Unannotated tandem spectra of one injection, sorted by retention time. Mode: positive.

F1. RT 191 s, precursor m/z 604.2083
peak_mz  INTENSITY
191.1589  864
195.9295  986
206.1348  810
283.1349  972
399.1003  756
405.1237  850
415.1833  783
440.7200  999
459.1249  891
604.2112  756

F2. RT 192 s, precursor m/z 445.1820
peak_mz  INTENSITY
161.1298  364
170.0646  389
194.0860  401
207.1406  413
233.0774  351
302.1905  407
345.1672  364
409.2190  376
425.2209  364
445.1832  999

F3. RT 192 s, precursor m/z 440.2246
peak_mz  INTENSITY
111.0783  281
140.0673  295
167.0688  999
251.1148  290
259.0857  281
331.1233  295
356.1588  357
359.2315  309
422.1439  333
438.2287  276

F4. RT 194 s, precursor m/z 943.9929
peak_mz  INTENSITY
199.0612  300
318.1828  294
337.1776  310
343.0970  294
398.1240  326
449.1189  315
581.0777  305
732.2344  284
850.2007  294
943.9916  999

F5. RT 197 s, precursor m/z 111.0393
peak_mz  INTENSITY
79.0196  613
88.0238  646
96.0061  479
97.0256  495
99.0113  999

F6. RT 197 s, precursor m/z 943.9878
peak_mz  INTENSITY
227.1249  475
402.1719  458
444.7268  541
618.3096  549
627.9913  458
641.2321  483
671.7040  583
834.6733  491
837.7488  624
943.9943  999

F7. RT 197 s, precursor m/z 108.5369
peak_mz  INTENSITY
97.5138  630
98.5086  999
98.7030  65
99.3737  270

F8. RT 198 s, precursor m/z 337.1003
peak_mz  INTENSITY
120.0849  544
123.0813  380
153.1289  489
163.1091  380
184.1657  469
209.1166  476
219.1372  380
283.1543  999
298.1779  517
335.1544  455

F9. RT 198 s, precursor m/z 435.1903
peak_mz  INTENSITY
107.0493  269
133.0677  73
139.0487  510
139.1700  82
202.0536  85
227.1248  76
243.1135  79
367.0998  87
403.1611  77
435.1916  999

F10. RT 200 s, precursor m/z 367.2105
peak_mz  INTENSITY
109.0595  401
154.0799  408
165.0571  352
174.1040  317
229.1125  310
243.1724  310
257.0706  408
365.1403  366
365.1927  471
367.2126  999

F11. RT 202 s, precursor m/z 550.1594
peak_mz  INTENSITY
125.0209  742
133.9664  539
163.1523  645
199.0611  539
265.0781  601
339.2539  636
477.9669  574
526.9894  999
532.7859  539
535.2712  628

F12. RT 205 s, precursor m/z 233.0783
peak_mz  INTENSITY
106.9645  43
146.0421  108
164.0320  80
181.0469  92
197.1165  77
203.1374  137
213.0561  110
224.0346  83
229.2269  50
233.0787  999

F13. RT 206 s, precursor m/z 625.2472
peak_mz  INTENSITY
181.0473  999
215.0280  625
235.1274  412
265.1427  458
278.1328  427
326.1465  526
343.1021  473
343.1352  549
410.0559  442
537.6424  450

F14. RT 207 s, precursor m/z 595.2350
peak_mz  INTENSITY
151.0389  999
169.0532  491
185.1193  567
193.0821  601
206.0948  525
291.0850  584
313.1778  626
354.9192  584
367.2828  500
384.0814  542

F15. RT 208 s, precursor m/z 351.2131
peak_mz  INTENSITY
145.0971  148
173.0983  165
175.1128  136
191.1231  155
261.0992  122
289.0966  158
307.0063  146
323.0128  139
334.2090  124
351.2100  999

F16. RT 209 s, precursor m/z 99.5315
peak_mz  INTENSITY
91.0352  893
97.0276  999

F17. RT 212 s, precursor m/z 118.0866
peak_mz  INTENSITY
91.0522  95
118.0860  999

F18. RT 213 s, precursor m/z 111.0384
peak_mz  INTENSITY
79.0196  760
90.9460  155
97.0299  999
99.0153  591
99.0866  450
102.0349  760

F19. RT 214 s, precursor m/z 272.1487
peak_mz  INTENSITY
79.0513  439
148.8615  431
149.0616  999
150.0596  484
195.1342  492
211.0932  492
213.1082  409
236.1893  386
238.1395  416
256.1279  507

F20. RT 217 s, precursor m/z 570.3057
peak_mz  INTENSITY
133.0890  625
135.1148  539
225.1132  999
251.0914  547
266.0922  530
363.0700  530
419.2370  547
531.5205  539
567.3210  834
570.3118  565

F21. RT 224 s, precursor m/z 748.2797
peak_mz  INTENSITY
151.0379  999
157.1052  463
168.0717  416
311.2248  436
313.0904  402
331.1776  396
332.1167  416
538.2004  442
553.2184  429
607.2230  442

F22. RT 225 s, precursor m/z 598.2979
peak_mz  INTENSITY
184.0737  999
185.0706  307
213.0909  397
309.1730  318
318.1081  335
367.1570  335
383.2325  363
433.2522  329
578.2870  426
598.3038  517

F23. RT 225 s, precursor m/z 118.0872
peak_mz  INTENSITY
116.9632  185
117.0846  188
118.0868  999

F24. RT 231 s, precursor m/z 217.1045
peak_mz  INTENSITY
134.0976  405
173.0904  508
183.1017  284
199.1312  405
200.1002  413
211.0154  413
217.1053  999

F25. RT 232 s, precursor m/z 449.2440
peak_mz  INTENSITY
188.0764  574
191.1065  603
227.1345  732
245.1605  564
254.9522  564
269.1393  643
287.1461  633
369.6830  633
411.2847  584
413.2171  999

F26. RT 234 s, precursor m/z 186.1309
peak_mz  INTENSITY
97.0412  312
107.0530  250
125.9874  295
127.0898  170
143.0854  187
145.1042  114
151.1257  233
161.9711  233
163.1134  851
181.1288  999

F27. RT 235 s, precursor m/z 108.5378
peak_mz  INTENSITY
87.0028  999
97.5149  510
98.5102  875
98.6359  153

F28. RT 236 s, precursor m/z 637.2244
peak_mz  INTENSITY
133.0475  544
134.9991  643
176.0715  653
229.1455  544
314.1704  574
377.7183  574
440.1513  999
462.2734  594
585.2199  643
621.6108  673

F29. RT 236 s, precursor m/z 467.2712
peak_mz  INTENSITY
122.0425  466
139.0491  999
245.1417  459
334.2160  429
351.1426  496
402.2428  392
431.2504  407
447.1615  400
451.2569  444
467.2731  784

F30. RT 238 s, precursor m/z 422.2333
peak_mz  INTENSITY
125.0942  523
133.0636  500
140.0696  460
184.0685  507
214.1048  460
217.1393  753
227.1374  650
373.7801  484
387.2078  999
409.1264  476

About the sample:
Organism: Homo sapiens
Instrument: maXis
Material: skin swab, Foot
Treatment: common beauty products applied
Time: week 5.5
Method: C18 positive ESI, maXis Q-TOF
Clinical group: healthy
Data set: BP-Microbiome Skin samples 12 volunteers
